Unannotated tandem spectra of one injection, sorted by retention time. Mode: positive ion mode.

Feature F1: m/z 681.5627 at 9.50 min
Mz=681.5629 rel=999
Mz=365.1356 rel=691
Mz=337.1074 rel=198
Mz=366.1260 rel=107
Mz=679.5497 rel=54
Mz=338.1257 rel=42
Mz=240.1715 rel=39
Mz=122.0173 rel=39
Mz=349.2122 rel=37
Mz=678.5426 rel=37
Mz=179.1781 rel=36
Mz=278.2264 rel=36
Mz=339.9498 rel=34
Mz=665.4766 rel=33
Mz=260.1445 rel=33
Mz=123.0815 rel=32
Mz=366.0858 rel=32
Mz=298.2720 rel=31
Mz=364.9681 rel=31
Mz=619.5290 rel=31
Mz=221.1112 rel=31
Mz=495.4258 rel=31
Mz=251.1807 rel=29
Mz=663.4349 rel=28
Mz=224.1359 rel=27
Mz=321.2683 rel=27
Mz=339.2313 rel=27
Mz=93.0654 rel=27

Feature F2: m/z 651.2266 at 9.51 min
Mz=337.1056 rel=999
Mz=649.5179 rel=120
Mz=338.1001 rel=116
Mz=602.5282 rel=66
Mz=337.0151 rel=58
Mz=265.2285 rel=57
Mz=534.3794 rel=54
Mz=109.0897 rel=52
Mz=313.2216 rel=52
Mz=365.2158 rel=51
Mz=339.1109 rel=48
Mz=177.1177 rel=47
Mz=227.0377 rel=47
Mz=325.2583 rel=47
Mz=495.3603 rel=46
Mz=213.1109 rel=45
Mz=197.1205 rel=43
Mz=601.5096 rel=43
Mz=335.7299 rel=42
Mz=179.1894 rel=41
Mz=493.3266 rel=41
Mz=233.0737 rel=41
Mz=615.4597 rel=39
Mz=186.1485 rel=38
Mz=253.1457 rel=38
Mz=380.3592 rel=38
Mz=172.1368 rel=37
Mz=337.2697 rel=37

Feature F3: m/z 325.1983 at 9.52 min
Mz=325.2014 rel=999
Mz=193.0641 rel=120
Mz=269.1403 rel=111
Mz=114.1268 rel=107
Mz=136.0774 rel=105
Mz=265.2123 rel=94
Mz=139.0671 rel=88
Mz=164.1482 rel=84

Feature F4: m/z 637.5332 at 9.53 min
Mz=637.5330 rel=999
Mz=297.2345 rel=257
Mz=634.4884 rel=219
Mz=618.5214 rel=185
Mz=635.5181 rel=179
Mz=337.1043 rel=177
Mz=277.2059 rel=158
Mz=95.0830 rel=157
Mz=341.3019 rel=120
Mz=339.2911 rel=108
Mz=617.5223 rel=104
Mz=298.2199 rel=100
Mz=325.1957 rel=95
Mz=381.3010 rel=82
Mz=182.1242 rel=77
Mz=633.5035 rel=73
Mz=251.2452 rel=69
Mz=279.2271 rel=65
Mz=183.1315 rel=63
Mz=250.2146 rel=63
Mz=261.1566 rel=62
Mz=511.4082 rel=62
Mz=326.1903 rel=61
Mz=280.2538 rel=59
Mz=248.1912 rel=57
Mz=295.8848 rel=57
Mz=314.2968 rel=55
Mz=270.1852 rel=54

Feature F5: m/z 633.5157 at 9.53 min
Mz=631.4998 rel=999
Mz=617.4976 rel=394
Mz=339.2871 rel=357
Mz=323.2858 rel=344
Mz=283.2620 rel=280
Mz=284.2742 rel=251
Mz=630.4179 rel=243
Mz=99.0786 rel=225
Mz=189.1188 rel=214
Mz=493.3706 rel=185
Mz=630.3798 rel=174
Mz=213.0643 rel=169
Mz=279.2044 rel=169
Mz=321.2474 rel=167
Mz=88.0548 rel=145
Mz=138.1340 rel=145
Mz=283.2030 rel=145
Mz=303.2418 rel=145
Mz=161.1352 rel=137
Mz=617.3915 rel=137
Mz=179.1208 rel=130
Mz=233.2246 rel=130
Mz=313.2720 rel=130
Mz=631.3795 rel=130
Mz=357.0667 rel=119
Mz=487.4137 rel=119
Mz=257.2203 rel=116
Mz=335.2605 rel=116

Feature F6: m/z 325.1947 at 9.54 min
Mz=325.1974 rel=999
Mz=93.0711 rel=180
Mz=193.1485 rel=118
Mz=323.1700 rel=110
Mz=136.9837 rel=85
Mz=307.1407 rel=85
Mz=317.0845 rel=64
Mz=182.7778 rel=48

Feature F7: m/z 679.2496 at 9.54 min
Mz=365.1324 rel=999
Mz=337.1026 rel=463
Mz=283.2608 rel=216
Mz=366.1348 rel=161
Mz=677.4847 rel=110
Mz=676.5516 rel=80
Mz=677.6309 rel=69
Mz=677.5723 rel=68
Mz=338.0925 rel=62
Mz=399.2419 rel=62
Mz=193.2033 rel=53
Mz=381.3015 rel=51
Mz=337.0444 rel=49
Mz=284.2622 rel=49
Mz=208.2048 rel=48
Mz=659.5640 rel=46
Mz=124.0795 rel=45
Mz=546.2915 rel=45
Mz=336.0890 rel=43
Mz=367.1429 rel=43
Mz=588.4407 rel=43
Mz=97.0986 rel=43
Mz=601.4768 rel=43
Mz=546.4120 rel=42
Mz=676.4093 rel=40
Mz=357.2742 rel=40
Mz=400.3177 rel=40
Mz=602.5311 rel=40

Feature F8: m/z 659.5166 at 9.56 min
Mz=659.5127 rel=999
Mz=657.4935 rel=312
Mz=283.2710 rel=71
Mz=657.4313 rel=62
Mz=321.2408 rel=58
Mz=309.2744 rel=54
Mz=377.2665 rel=43
Mz=365.1328 rel=37
Mz=220.2135 rel=36
Mz=84.0807 rel=32
Mz=195.1734 rel=32
Mz=171.1309 rel=28
Mz=519.3774 rel=28
Mz=361.2805 rel=27
Mz=267.1115 rel=26
Mz=322.2237 rel=26
Mz=208.2015 rel=26
Mz=133.0861 rel=25
Mz=175.1172 rel=25
Mz=198.1657 rel=24
Mz=247.2335 rel=24
Mz=97.1077 rel=23
Mz=337.2769 rel=23
Mz=338.2577 rel=23
Mz=345.1533 rel=23
Mz=644.4645 rel=23
Mz=656.4454 rel=22
Mz=361.1704 rel=21

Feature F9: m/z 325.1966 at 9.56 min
Mz=325.1949 rel=999
Mz=156.9940 rel=139
Mz=149.0529 rel=97
Mz=259.9139 rel=95
Mz=308.2333 rel=91
Mz=104.8854 rel=85
Mz=295.1192 rel=71
Mz=261.9018 rel=36

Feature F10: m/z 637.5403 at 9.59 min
Mz=637.5375 rel=999
Mz=617.5093 rel=371
Mz=183.1344 rel=197
Mz=337.0996 rel=140
Mz=618.4949 rel=137
Mz=353.2671 rel=120
Mz=279.2357 rel=113
Mz=339.2905 rel=101
Mz=251.2235 rel=92
Mz=325.1965 rel=87
Mz=381.2249 rel=70
Mz=297.2430 rel=63
Mz=280.2374 rel=62
Mz=353.2410 rel=62
Mz=326.2040 rel=55
Mz=169.1209 rel=53
Mz=252.2329 rel=51
Mz=619.4724 rel=51
Mz=407.3643 rel=50
Mz=453.3512 rel=46
Mz=297.2176 rel=44
Mz=252.2511 rel=43
Mz=169.1538 rel=43
Mz=337.0639 rel=43
Mz=523.3399 rel=40
Mz=109.0972 rel=40
Mz=339.2447 rel=40
Mz=451.3289 rel=40

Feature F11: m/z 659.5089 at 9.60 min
Mz=657.5085 rel=999
Mz=659.5128 rel=897
Mz=283.2598 rel=171
Mz=657.3790 rel=51
Mz=657.3489 rel=50
Mz=321.2272 rel=43
Mz=284.2697 rel=41
Mz=183.1033 rel=40
Mz=319.2275 rel=39
Mz=320.1986 rel=37
Mz=319.2031 rel=36
Mz=340.2230 rel=36
Mz=656.4470 rel=36
Mz=657.9302 rel=34
Mz=400.2350 rel=32
Mz=173.1394 rel=31
Mz=209.1246 rel=31
Mz=309.2869 rel=31
Mz=172.1363 rel=30
Mz=375.2235 rel=30
Mz=455.2361 rel=30
Mz=341.2962 rel=29
Mz=345.1736 rel=29
Mz=607.3864 rel=29
Mz=652.6700 rel=28
Mz=376.1819 rel=27
Mz=467.3122 rel=27
Mz=300.9284 rel=27

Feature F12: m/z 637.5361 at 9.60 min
Mz=637.5336 rel=999
Mz=617.5138 rel=669
Mz=617.4607 rel=240
Mz=339.2882 rel=238
Mz=618.5141 rel=196
Mz=353.2671 rel=169
Mz=183.1362 rel=129
Mz=279.2307 rel=98
Mz=251.2345 rel=94
Mz=325.1819 rel=80
Mz=340.2923 rel=76
Mz=297.2407 rel=75
Mz=121.1033 rel=68
Mz=326.2007 rel=59
Mz=252.2281 rel=58
Mz=618.4519 rel=57
Mz=634.4723 rel=56
Mz=123.1174 rel=52
Mz=337.0959 rel=51
Mz=354.2765 rel=50
Mz=635.5232 rel=50
Mz=298.2547 rel=49
Mz=385.2180 rel=49
Mz=109.0920 rel=45
Mz=280.1667 rel=44
Mz=341.3063 rel=44
Mz=351.2936 rel=44
Mz=169.1592 rel=42

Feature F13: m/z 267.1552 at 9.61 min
Mz=267.1540 rel=999
Mz=209.1187 rel=275
Mz=251.1913 rel=137
Mz=210.0911 rel=100
Mz=126.0436 rel=78
Mz=196.1801 rel=67

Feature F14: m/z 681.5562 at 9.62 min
Mz=681.5620 rel=999
Mz=365.1339 rel=381
Mz=337.1011 rel=320
Mz=366.1349 rel=92
Mz=399.2297 rel=64
Mz=309.2854 rel=47
Mz=223.1303 rel=46
Mz=366.0983 rel=42
Mz=509.3950 rel=42
Mz=119.0820 rel=40
Mz=338.0883 rel=39
Mz=338.1240 rel=39
Mz=283.2569 rel=38
Mz=227.1237 rel=37
Mz=337.0149 rel=36
Mz=267.0979 rel=35
Mz=663.4719 rel=35
Mz=379.2492 rel=35
Mz=478.3851 rel=34
Mz=400.2470 rel=33
Mz=441.1891 rel=33
Mz=367.1497 rel=32
Mz=535.4337 rel=32
Mz=284.2701 rel=32
Mz=381.2520 rel=30
Mz=664.4634 rel=30
Mz=97.0925 rel=30
Mz=425.2029 rel=30

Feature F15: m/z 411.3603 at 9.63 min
Mz=411.3546 rel=999
Mz=215.1750 rel=90
Mz=132.1100 rel=79
Mz=295.2394 rel=75
Mz=254.1824 rel=72
Mz=253.2052 rel=71
Mz=381.3227 rel=71
Mz=163.1414 rel=65
Mz=252.1899 rel=63
Mz=175.1392 rel=60
Mz=275.2434 rel=59
Mz=97.1063 rel=55
Mz=395.3651 rel=52
Mz=299.2700 rel=51
Mz=394.3486 rel=51
Mz=175.1138 rel=47
Mz=173.1333 rel=33
Mz=384.4375 rel=32
Mz=177.1486 rel=25
Mz=247.2326 rel=19
Mz=230.2182 rel=17

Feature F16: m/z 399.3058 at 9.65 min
Mz=399.3061 rel=999
Mz=97.1014 rel=120
Mz=337.1019 rel=118
Mz=229.1516 rel=112
Mz=282.2068 rel=91
Mz=397.3406 rel=91
Mz=397.2968 rel=87
Mz=339.1879 rel=82
Mz=385.3135 rel=25

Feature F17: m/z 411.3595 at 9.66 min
Mz=411.3553 rel=999
Mz=373.2173 rel=178
Mz=163.1460 rel=113
Mz=409.3506 rel=90
Mz=409.2644 rel=78
Mz=409.3194 rel=78
Mz=179.1506 rel=76
Mz=328.0990 rel=68
Mz=191.1769 rel=66
Mz=393.3135 rel=59

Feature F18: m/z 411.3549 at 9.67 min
Mz=147.1211 rel=999
Mz=239.1503 rel=983
Mz=148.0592 rel=966
Mz=295.2334 rel=917
Mz=95.0905 rel=852
Mz=139.1143 rel=852
Mz=149.1372 rel=852
Mz=327.2938 rel=852
Mz=235.1666 rel=737
Mz=393.3074 rel=737
Mz=162.1084 rel=704
Mz=381.3318 rel=688
Mz=365.0792 rel=606
Mz=164.1386 rel=344

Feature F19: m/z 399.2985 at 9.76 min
Mz=171.1091 rel=999
Mz=397.4173 rel=825
Mz=296.2338 rel=767
Mz=263.1878 rel=463
Mz=358.0705 rel=463
Mz=228.1664 rel=449
Mz=337.1010 rel=420

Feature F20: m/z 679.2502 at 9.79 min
Mz=365.1349 rel=999
Mz=337.1028 rel=804
Mz=366.1397 rel=266
Mz=283.2533 rel=247
Mz=338.1138 rel=217
Mz=677.5358 rel=110
Mz=676.6143 rel=86
Mz=561.4107 rel=62
Mz=181.0751 rel=53
Mz=659.4556 rel=48
Mz=294.1699 rel=45
Mz=96.0409 rel=42
Mz=324.2945 rel=42
Mz=367.1244 rel=41
Mz=337.0504 rel=39
Mz=677.5887 rel=39
Mz=383.2361 rel=37
Mz=677.4388 rel=37
Mz=365.0300 rel=36
Mz=401.8669 rel=36
Mz=549.4127 rel=36
Mz=663.3846 rel=36
Mz=676.5174 rel=36
Mz=93.0702 rel=35
Mz=369.3578 rel=34
Mz=366.0802 rel=33
Mz=366.0556 rel=32
Mz=395.1622 rel=32

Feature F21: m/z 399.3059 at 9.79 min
Mz=399.3008 rel=999
Mz=397.3656 rel=150
Mz=117.0560 rel=104
Mz=185.0401 rel=101
Mz=233.0413 rel=99
Mz=261.0970 rel=86

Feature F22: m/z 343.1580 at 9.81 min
Mz=163.0748 rel=999
Mz=164.0831 rel=167
Mz=105.0291 rel=149
Mz=105.0219 rel=139
Mz=187.1712 rel=121
Mz=296.2472 rel=121
Mz=139.1243 rel=116
Mz=164.0455 rel=116
Mz=341.0808 rel=113
Mz=341.2711 rel=106
Mz=218.0833 rel=100
Mz=190.8982 rel=75

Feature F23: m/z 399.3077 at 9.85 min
Mz=399.3076 rel=999
Mz=97.1060 rel=143
Mz=272.2499 rel=132
Mz=397.3302 rel=101
Mz=233.0861 rel=90
Mz=338.1087 rel=82
Mz=365.3133 rel=71
Mz=397.2374 rel=66
Mz=358.1437 rel=64
Mz=350.2849 rel=49
Mz=282.8258 rel=46

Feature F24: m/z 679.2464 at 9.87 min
Mz=365.1345 rel=999
Mz=337.1022 rel=466
Mz=366.1383 rel=182
Mz=338.1078 rel=78
Mz=365.0638 rel=58
Mz=367.1324 rel=39
Mz=677.5456 rel=36
Mz=99.0758 rel=23
Mz=677.4470 rel=23
Mz=255.1322 rel=22
Mz=676.5231 rel=22
Mz=297.2780 rel=21
Mz=179.1175 rel=21
Mz=377.2320 rel=21

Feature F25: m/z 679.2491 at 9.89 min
Mz=365.1352 rel=999
Mz=337.1043 rel=541
Mz=366.1369 rel=186
Mz=337.0472 rel=60
Mz=677.5348 rel=53
Mz=547.3643 rel=49
Mz=338.1074 rel=46
Mz=367.1538 rel=31
Mz=283.2459 rel=27
Mz=365.0099 rel=25
Mz=677.4453 rel=23
Mz=132.1032 rel=22

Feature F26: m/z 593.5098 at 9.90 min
Mz=593.5125 rel=999
Mz=163.1000 rel=83
Mz=251.1284 rel=81
Mz=325.1933 rel=79
Mz=591.4149 rel=76
Mz=337.0911 rel=71
Mz=313.1137 rel=69
Mz=251.1033 rel=67
Mz=145.0880 rel=60
Mz=261.1037 rel=53
Mz=261.2311 rel=51
Mz=326.1650 rel=46
Mz=591.4621 rel=46
Mz=295.1590 rel=45
Mz=309.2360 rel=43
Mz=422.2610 rel=41
Mz=257.1856 rel=39
Mz=575.5612 rel=39
Mz=365.1295 rel=38
Mz=277.1280 rel=37
Mz=539.2415 rel=37
Mz=115.0769 rel=36
Mz=585.0024 rel=35
Mz=577.2454 rel=34
Mz=279.1399 rel=33
Mz=363.0687 rel=33
Mz=590.4379 rel=33
Mz=252.1779 rel=31

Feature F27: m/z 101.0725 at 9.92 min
Mz=101.0713 rel=999
Mz=101.0467 rel=101

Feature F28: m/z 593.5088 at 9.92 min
Mz=593.5120 rel=999
Mz=192.1154 rel=226
Mz=247.0857 rel=116
Mz=511.2296 rel=116
Mz=184.8826 rel=109
Mz=337.1136 rel=109
Mz=524.8322 rel=105
Mz=337.0915 rel=91
Mz=410.9125 rel=84
Mz=252.8678 rel=79
Mz=226.9576 rel=75
Mz=289.8967 rel=75
Mz=388.8520 rel=75
Mz=456.8334 rel=70
Mz=529.0011 rel=65
Mz=388.7864 rel=56
Mz=320.8611 rel=54
Mz=591.5077 rel=49
Mz=219.0451 rel=44
Mz=388.8150 rel=42

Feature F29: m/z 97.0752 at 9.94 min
Mz=97.0752 rel=999
Mz=97.0116 rel=132

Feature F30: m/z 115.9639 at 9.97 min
Mz=115.9654 rel=999
Mz=90.9463 rel=350
Mz=85.9382 rel=144
Mz=78.9370 rel=128
Mz=105.9409 rel=100
Mz=102.9455 rel=92

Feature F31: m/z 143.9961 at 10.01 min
Mz=121.9664 rel=999
Mz=132.9705 rel=283
Mz=103.9553 rel=233
Mz=84.9621 rel=200
Mz=117.9777 rel=174
Mz=133.9788 rel=171
Mz=102.9710 rel=162
Mz=115.9523 rel=162
Mz=122.0208 rel=162
Mz=84.9486 rel=159
Mz=143.9973 rel=147
Mz=121.9456 rel=144
Mz=105.0175 rel=141
Mz=133.9283 rel=130
Mz=124.9870 rel=121
Mz=115.9669 rel=109
Mz=116.9376 rel=109
Mz=121.9958 rel=94
Mz=105.1315 rel=50
Mz=131.9614 rel=38

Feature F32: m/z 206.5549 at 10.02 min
Mz=105.0317 rel=999
Mz=162.0016 rel=924
Mz=84.9584 rel=509
Mz=125.9845 rel=439
Mz=202.9423 rel=266
Mz=167.0137 rel=252
Mz=159.9737 rel=215
Mz=149.0701 rel=201
Mz=113.9469 rel=191
Mz=143.9922 rel=177
Mz=202.0456 rel=168
Mz=203.9714 rel=163
Mz=106.0338 rel=149
Mz=174.0142 rel=98
Mz=125.9663 rel=84
Mz=201.1285 rel=84
Mz=105.0025 rel=51

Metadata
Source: Homo sapiens
Acquired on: maXis
Sample: clinical group: deceased; extract: 80% methanol; material: skin swab; treatment: decomposition of donor body outdoors; method: reverse phase C18, positive ESI, maXis II
Data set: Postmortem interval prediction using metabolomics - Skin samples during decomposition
